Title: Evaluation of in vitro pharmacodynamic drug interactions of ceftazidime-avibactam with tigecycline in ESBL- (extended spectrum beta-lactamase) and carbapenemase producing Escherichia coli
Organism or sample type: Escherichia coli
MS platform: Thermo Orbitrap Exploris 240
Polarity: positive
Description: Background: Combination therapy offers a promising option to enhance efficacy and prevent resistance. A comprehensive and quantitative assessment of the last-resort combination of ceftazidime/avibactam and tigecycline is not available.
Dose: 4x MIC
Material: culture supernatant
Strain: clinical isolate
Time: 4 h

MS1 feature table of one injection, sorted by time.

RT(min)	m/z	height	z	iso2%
6.11	519.2555	1.2e6	1	-
6.11	511.2190	8.1e5	-	-
6.11	508.2792	6.4e5	-	-
6.12	156.0719	8.1e6	-	-
6.12	102.0548	4.2e6	1	-
6.12	138.0484	1.7e6	-	-
6.12	400.1861	1.4e6	-	-
6.12	109.0631	7.3e5	-	-
6.12	228.4185	6.1e5	-	-
6.14	308.1577	5.8e6	1	-
6.14	287.1731	3.3e6	-	-
6.14	211.1439	3.1e6	-	-
6.14	593.3258	2.8e6	1	-
6.14	183.1490	1.8e6	-	-
6.14	251.1136	1.5e6	-	-
6.14	511.3231	1.2e6	1	-
6.14	505.2763	1.2e6	1	-
6.14	245.1493	1.1e6	-	-
6.14	663.3699	1.1e6	1	-
6.14	615.3697	8.8e5	-	-
6.14	71.5444	7.2e5	-	-
6.14	609.2997	7.1e5	-	-
6.14	226.0821	6.5e5	-	-
6.14	728.4180	6.4e5	-	-
6.14	601.3548	6.4e5	-	-
6.15	348.2027	6.5e6	1	-
6.15	491.2500	3.0e6	1	-
6.15	470.2968	2.9e6	1	-
6.15	645.3808	2.1e6	1	-
6.15	150.0623	1.8e6	-	-
6.15	150.0635	1.2e6	-	-
6.15	320.1965	9.8e5	-	-
6.15	465.2315	8.2e5	-	-
6.15	132.1036	7.9e5	-	-
6.15	176.0738	7.5e5	-	-
6.15	527.1928	7.0e5	-	-
6.15	458.2687	6.3e5	-	-
6.15	481.2053	6.3e5	-	-
6.17	218.1207	7.0e5	-	-
6.18	400.2188	3.1e6	1	-
6.18	200.1029	2.4e6	-	-
6.18	352.1864	1.9e6	-	-
6.18	527.2818	1.6e6	1	-
6.18	556.3334	1.4e6	1	-
6.18	313.1214	1.3e6	-	-
6.20	443.2497	5.0e6	1	-
6.20	157.1334	2.9e6	-	-
6.20	457.2653	2.4e6	-	-
6.20	185.1283	1.0e6	-	-
6.20	308.1239	6.7e5	-	-
6.21	419.1446	3.6e6	1	-
6.21	490.2406	2.4e6	-	-
6.21	369.2494	8.7e5	-	-
6.21	203.1452	7.5e5	-	-
6.21	203.1442	7.3e5	-	-
6.21	412.1839	7.0e5	-	-
6.21	457.2767	6.5e5	-	-
6.23	733.4329	1.3e6	-	-
6.23	683.3712	9.8e5	-	-
6.23	205.1430	6.7e5	-	-
6.23	396.2104	6.4e5	-	-
6.24	588.3594	1.3e6	1	-
6.26	599.3756	1.1e6	1	-
6.26	473.2824	6.8e5	-	-
6.28	209.1283	2.3e6	1	-
6.28	508.2873	8.0e5	1	-
6.28	436.2163	7.7e5	-	-
6.29	60.0555	2.8e6	-	-
6.29	487.1949	1.1e6	1	-
6.29	229.1181	7.5e5	-	-
6.29	227.1520	6.8e5	-	-
6.31	449.2391	6.3e6	1	4
6.31	414.2345	4.1e6	1	-
6.31	585.3599	2.9e6	1	-
6.31	419.2610	1.9e6	1	-
6.31	296.1794	1.6e6	-	-
6.31	429.2706	1.6e6	-	-
6.31	555.2442	1.3e6	1	-
6.31	431.2497	1.1e6	1	-
6.31	215.1324	1.1e6	-	-
6.31	456.2085	9.1e5	-	-
6.31	471.2208	8.8e5	-	-
6.31	452.1903	7.3e5	-	-
6.31	399.2236	6.5e5	-	-
6.32	145.1082	4.6e6	1	-
6.32	216.1358	1.2e6	-	-
6.32	215.1322	1.1e6	-	-
6.32	217.1458	6.3e5	-	-
6.34	226.1297	3.7e6	1	-
6.34	172.0967	3.2e6	1	-
6.34	215.1449	1.3e6	-	-
6.35	120.0806	6.0e6	-	-
6.35	320.1714	4.7e6	1	-
6.35	441.2340	2.4e6	-	-
6.35	191.1178	1.1e6	-	-
6.35	462.2343	1.1e6	1	-
6.35	84.0806	8.4e5	-	-
6.37	398.1685	7.5e6	1	6
6.37	719.4174	6.7e6	1	10
6.37	382.1946	6.6e6	1	-
6.37	574.3439	4.5e6	1	-
6.37	491.2498	4.3e6	1	-
6.37	243.1337	4.0e6	1	-
6.37	582.3239	3.3e6	1	9
6.37	130.0497	2.3e6	-	-
6.37	638.3386	1.7e6	1	-
6.37	472.2760	1.2e6	-	-
6.37	197.1283	1.0e6	-	-
6.37	215.1460	9.3e5	-	-
6.37	757.3730	8.4e5	-	-
6.37	361.2100	8.1e5	-	-
6.37	645.4171	6.1e5	-	-
6.38	380.1925	2.6e6	1	-
6.38	741.3993	1.7e6	1	-
6.38	444.2447	1.3e6	1	-
6.38	288.1915	1.3e6	-	-
6.38	212.0375	1.2e6	-	-
6.38	592.3545	1.2e6	1	-
6.38	157.0970	9.8e5	-	-
6.38	225.1233	8.9e5	-	-
6.42	281.1492	3.5e6	1	-
6.42	74.0599	3.0e6	-	-
6.42	234.1465	1.9e6	-	-
6.42	238.1071	1.7e6	-	-
6.42	126.0772	1.6e6	-	-
6.42	271.1052	1.0e6	-	-
6.42	327.1185	7.1e5	-	-
6.42	74.0586	6.8e5	-	-
6.43	120.0806	3.7e6	-	-
6.43	255.1312	3.1e6	1	-
6.45	133.0316	5.0e6	-	-
6.45	366.2020	1.4e6	1	-
6.45	97.0759	7.2e5	-	-
6.45	402.2343	6.2e5	-	-
6.46	187.1439	4.9e6	1	-
6.46	359.1445	2.5e6	1	-
6.46	499.2757	2.0e6	1	-
6.46	488.2530	8.1e5	-	-
6.46	430.1403	7.7e5	-	-
6.46	414.1665	6.9e5	-	-
6.48	195.0875	1.6e6	1	-
6.49	320.1965	7.6e6	-	-
6.49	346.1969	1.5e6	-	-
6.49	530.3176	8.1e5	-	-
6.49	233.1395	7.4e5	-	-
6.51	456.2447	1.6e6	1	-
6.51	419.2496	9.1e5	-	-
6.51	214.1548	7.4e5	-	-
6.51	387.2597	6.2e5	-	-
6.52	100.0755	2.1e6	-	-
6.52	521.2711	1.8e6	1	-
6.52	148.0966	1.7e6	-	-
6.52	313.1214	1.2e6	-	-
6.54	376.1862	2.9e6	1	-
6.54	462.2319	1.2e6	-	-
6.54	416.1788	1.1e6	1	-
6.54	432.1529	9.8e5	1	-
6.56	314.2184	6.6e6	1	-
6.56	331.1973	4.2e6	1	-
6.56	412.1823	1.9e6	1	-
6.56	455.2497	1.1e6	-	-
6.56	353.1793	1.1e6	-	-
6.56	598.3183	8.6e5	1	-
6.56	369.1532	8.0e5	-	-
6.57	241.1545	1.0e6	-	-
6.57	175.1076	7.4e5	-	-
6.59	529.2612	1.2e6	-	-
6.60	529.2973	3.3e6	1	-
6.60	448.2761	1.9e6	1	-
6.60	245.1606	1.7e6	-	-
6.60	118.1030	1.1e6	-	-
6.60	118.0679	9.8e5	-	-
6.60	199.1076	8.6e5	-	-
6.62	318.2019	5.5e6	-	-
6.62	421.2653	2.7e6	1	-
6.62	518.3178	1.8e6	1	-
6.62	83.0490	1.5e6	-	-
6.62	435.2807	1.3e6	-	-
6.62	403.2548	1.1e6	-	-
6.62	354.1421	1.0e6	-	-
6.62	405.1558	8.7e5	-	-
6.62	433.2651	6.7e5	-	-
6.62	551.2795	6.5e5	-	-
6.63	326.1681	3.2e6	1	-
6.63	342.1422	2.7e6	1	-
6.63	119.0830	1.7e6	-	-
6.63	607.3652	7.6e5	-	-
6.65	245.1493	1.4e6	-	-
6.65	661.3754	1.3e6	-	-
6.65	308.1577	1.3e6	-	-
6.65	321.1998	1.2e6	-	-
6.65	338.1683	1.1e6	1	-
6.65	516.3021	1.0e6	1	-
6.65	518.2337	9.8e5	-	-
6.65	365.1792	9.4e5	-	-
6.65	313.1325	9.2e5	-	-
6.65	324.1316	8.3e5	-	-
6.65	366.2131	7.0e5	-	-
6.65	643.3644	6.9e5	-	-
6.65	619.3652	6.8e5	-	-
6.66	316.1863	8.0e6	1	-
6.66	123.1028	3.9e6	-	-
6.66	359.1445	2.8e6	-	-
6.66	401.1550	2.4e6	1	-
6.66	476.2234	1.3e6	-	-
6.66	156.0765	1.2e6	-	-
6.66	380.1789	9.2e5	-	-
6.66	71.0683	8.5e5	-	-
6.68	118.0833	3.9e6	-	-
6.68	118.0685	1.3e6	-	-
6.68	73.0776	8.5e5	-	-
6.68	186.1487	6.5e5	-	-
6.69	130.0860	7.8e6	1	-
6.69	76.0940	2.8e6	-	-
6.69	429.2704	1.8e6	1	-
6.69	383.2397	1.3e6	-	-
6.69	475.2213	1.3e6	-	-
6.69	535.2269	1.1e6	1	-
6.69	683.3713	1.0e6	1	-
6.69	316.1972	6.5e5	-	-
6.71	300.2026	4.1e6	1	-
6.71	275.2074	3.2e6	1	-
6.71	553.3336	2.5e6	1	-
6.71	116.0869	1.1e6	-	-
6.71	319.2053	9.9e5	-	-
6.71	72.0822	8.8e5	-	-
6.71	399.1084	8.8e5	-	-
6.72	198.1235	5.0e6	1	-
6.72	344.1449	4.8e6	1	-
6.72	116.0533	2.2e6	-	-
6.72	178.0860	1.6e6	-	-
6.72	305.1129	1.6e6	-	-
6.72	312.1663	1.4e6	-	-
6.72	366.1268	1.1e6	-	-
6.72	600.3340	8.1e5	-	-
6.72	310.1759	7.8e5	-	-
6.74	484.2871	3.2e6	1	-
6.74	459.2079	2.9e6	1	-
6.74	181.0970	1.4e6	-	-
6.76	513.2659	6.6e5	-	-
6.79	669.3555	6.1e5	-	-
6.80	116.0662	4.3e6	-	-
6.80	292.1652	4.1e6	1	-
6.80	260.1603	3.3e6	1	-
6.80	516.2181	1.7e6	-	-
6.80	171.1126	1.1e6	-	-
6.80	375.2233	1.0e6	-	-
6.80	431.2496	9.4e5	-	-
6.80	131.0813	6.8e5	-	-
6.82	274.1758	5.7e6	1	-
6.82	461.2600	5.4e6	1	-
6.82	228.1452	4.1e6	1	-
6.82	330.2019	3.2e6	1	-
6.82	200.1140	2.6e6	-	-
6.82	519.2529	2.4e6	1	-
6.82	376.1897	1.7e6	-	-
6.82	401.1549	1.1e6	-	-
6.82	74.0784	1.0e6	-	-
6.82	199.1439	9.8e5	-	-
6.82	568.3079	6.6e5	-	-
6.82	508.2485	6.6e5	-	-
6.83	223.1075	1.9e6	-	-
6.83	228.4182	1.2e6	-	-
6.83	633.3808	1.0e6	-	-
6.83	339.1658	8.3e5	-	-
6.83	144.1017	8.3e5	-	-
6.85	313.1326	7.3e5	-	-
6.85	514.1714	6.6e5	-	-
6.86	116.0871	4.6e6	-	-
6.86	365.1791	2.0e6	-	-
6.86	228.4166	1.3e6	-	-
6.86	412.1896	1.2e6	-	-
6.86	570.3240	1.1e6	-	-
6.86	116.0850	1.0e6	-	-
6.86	724.3846	9.2e5	-	-
6.86	381.1532	7.7e5	-	-
6.88	640.3540	7.6e6	1	-
6.88	702.4020	5.9e6	1	-
6.88	318.1444	5.9e6	1	-
6.88	572.3279	5.0e6	1	-
6.88	741.3991	4.9e6	1	-
6.88	117.0674	4.8e6	-	-
6.88	213.1596	4.7e6	1	-
6.88	398.1683	4.3e6	1	-
6.88	475.2758	2.3e6	1	-
6.88	185.1647	1.9e6	-	-
6.88	677.3496	1.4e6	-	-
6.88	555.3124	1.1e6	-	-
6.88	746.4277	1.1e6	-	-
6.88	182.0809	9.4e5	-	-
6.88	561.2910	9.2e5	-	-
6.88	148.0602	8.6e5	-	-
6.88	86.0950	8.4e5	-	-
6.88	645.4165	8.3e5	-	-
6.88	623.3387	7.6e5	-	-
6.88	592.3544	7.2e5	-	-
6.88	685.3874	7.1e5	-	-
6.88	147.1126	6.8e5	-	-
6.88	675.3909	6.6e5	-	-
6.90	424.2073	8.4e6	1	-
6.90	72.0795	1.1e6	-	-
6.90	361.2091	9.7e5	-	-
6.91	121.0871	7.5e6	-	-
6.91	458.1916	3.8e6	1	-
6.91	143.1177	3.2e6	-	-
6.91	517.2973	1.1e6	-	-
6.91	493.2651	7.0e5	-	-
6.93	700.3863	1.6e6	-	-
6.93	739.3833	1.5e6	-	-
6.93	70.0631	1.4e6	-	-
6.93	116.1033	1.4e6	-	-
6.93	116.0626	1.0e6	-	-
6.93	312.1664	9.9e5	-	-
6.93	71.0620	9.5e5	-	-
6.93	142.0860	7.4e5	-	-
6.93	412.2186	6.3e5	-	-
6.94	715.3856	5.9e6	1	-
6.94	116.0534	3.8e6	-	-
6.94	116.0765	2.0e6	-	-
6.94	396.1527	1.4e6	-	-
6.94	515.2816	1.1e6	-	-
6.94	744.4129	9.7e5	-	-
6.94	399.2346	8.6e5	-	-
6.94	68.0493	7.3e5	-	-
6.94	328.1864	7.3e5	-	-
6.96	380.1787	4.7e6	1	-
6.96	346.1969	4.1e6	1	-
6.96	116.0741	3.8e6	-	-
6.96	570.3121	1.8e6	-	-
6.96	271.1286	1.3e6	-	-
6.96	116.0807	1.1e6	-	-
6.97	272.1602	7.2e6	1	-
6.97	195.0874	1.8e6	-	-
6.97	240.1340	1.4e6	-	-
6.97	503.2705	1.3e6	-	-
6.99	442.1966	1.5e6	1	-
6.99	451.2180	8.8e5	-	-
6.99	384.1550	6.1e5	-	-
7.00	275.1234	1.6e6	-	-
7.02	366.1767	1.7e6	1	-
7.02	388.2269	1.6e6	1	-
7.02	513.2372	6.9e5	-	-
7.02	469.2034	6.3e5	1	-
7.03	237.0868	6.8e6	1	-
7.03	187.1075	3.4e6	-	-
7.03	495.2445	2.6e6	1	-
7.03	347.1709	7.0e5	-	-
7.05	279.1372	7.9e6	1	-
7.05	402.2133	2.2e6	1	-
7.05	400.2187	1.8e6	1	-
7.05	409.2053	1.4e6	-	-
7.05	217.1181	1.1e6	-	-
7.05	431.2496	1.0e6	1	-
7.05	491.2528	9.3e5	1	-
7.05	177.1021	8.4e5	-	-
7.07	281.1604	2.7e6	1	-
7.07	599.3388	1.7e6	1	-
7.07	509.2601	1.2e6	1	-
7.07	310.1758	7.0e5	-	-
7.08	378.1691	5.6e6	1	-
7.08	246.1446	1.4e6	-	-
7.08	267.1337	1.4e6	1	-
7.08	116.0538	1.0e6	-	-
7.08	317.1815	7.0e5	-	-
7.08	374.1919	6.9e5	-	-
7.10	382.1970	4.3e6	1	-
7.10	507.2443	1.6e6	-	-
7.10	446.1891	6.2e5	-	-
7.11	302.1819	1.1e6	-	-
7.11	459.2556	1.0e6	-	-
7.11	339.1659	9.4e5	1	-
7.13	104.0527	2.7e6	1	-
7.13	90.0548	2.5e6	-	-
7.13	496.2874	2.0e6	1	-
7.13	527.2818	1.7e6	-	-
7.13	477.2371	1.3e6	1	-
7.13	470.2605	1.3e6	-	-
7.13	566.2926	1.1e6	1	-
7.13	417.1800	1.0e6	-	-
7.13	173.0919	8.7e5	-	-
7.13	353.1817	6.7e5	-	-
7.14	300.2027	8.0e6	1	-
7.14	399.2348	5.4e6	1	7
7.14	272.1967	4.7e6	1	-
7.14	358.1606	2.0e6	1	-
7.14	371.2285	1.1e6	1	-
7.14	489.2551	1.1e6	1	-
7.17	313.1214	1.5e6	-	-
7.17	463.2159	1.5e6	1	-
7.17	356.1451	1.1e6	-	-
7.19	513.2814	3.8e6	1	-
7.19	143.1177	3.4e6	1	-
7.19	171.1127	1.3e6	-	-
7.19	230.0922	1.2e6	-	-
7.19	321.1685	1.0e6	-	-
7.19	74.0599	9.9e5	-	-
7.19	288.1189	7.6e5	-	-
7.19	189.1278	6.8e5	-	-
7.20	523.2392	1.5e6	-	-
7.22	622.3074	8.1e5	-	-
